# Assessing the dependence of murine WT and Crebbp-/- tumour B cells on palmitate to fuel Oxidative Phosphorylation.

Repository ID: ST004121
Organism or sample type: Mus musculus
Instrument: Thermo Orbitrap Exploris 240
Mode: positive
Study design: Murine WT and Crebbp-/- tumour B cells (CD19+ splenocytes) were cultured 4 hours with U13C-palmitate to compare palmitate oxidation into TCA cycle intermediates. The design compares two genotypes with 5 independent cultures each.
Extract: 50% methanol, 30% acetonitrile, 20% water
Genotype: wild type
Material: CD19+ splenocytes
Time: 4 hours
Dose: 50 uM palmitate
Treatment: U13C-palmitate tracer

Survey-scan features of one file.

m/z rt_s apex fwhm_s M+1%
445.667 106 1.8e5 14 -
291.069 106 1.6e5 17 -
196.080 106 1.4e5 17 -
656.754 106 1.3e5 13 -
323.175 106 1.3e5 15 -
290.035 106 1.2e5 9 -
212.080 106 1.1e5 15 -
547.701 106 9.1e4 15 -
686.201 106 6.8e4 7 -
192.138 107 9.1e5 23 -
461.139 107 3.0e5 13 -
296.052 107 6.8e4 24 -
456.156 107 6.3e4 9 -
212.089 108 7.8e5 8 -
340.123 108 1.1e5 18 -
467.147 108 1.1e5 27 -
252.049 108 9.5e4 12 -
146.081 108 5.6e4 9 -
184.097 108 4.8e4 7 -
212.107 109 1.9e5 13 -
212.139 109 1.3e5 22 -
218.139 109 1.3e5 16 -
235.077 109 9.2e4 15 -
720.590 109 5.9e4 12 -
638.242 110 5.8e4 9 -
206.102 110 5.3e4 6 -
267.232 110 5.2e4 44 -
192.138 111 1.0e6 6 -
144.982 111 1.2e5 30 -
256.059 111 1.2e5 37 -
212.034 111 1.2e5 27 -
166.975 111 1.1e5 17 -
234.085 111 8.2e4 12 -
215.157 111 6.5e4 13 -
196.112 111 6.5e4 14 -
143.082 111 6.2e4 9 -
814.631 111 6.1e4 7 -
170.118 111 5.3e4 8 -
793.558 111 4.8e4 12 -
212.102 112 6.5e5 13 -
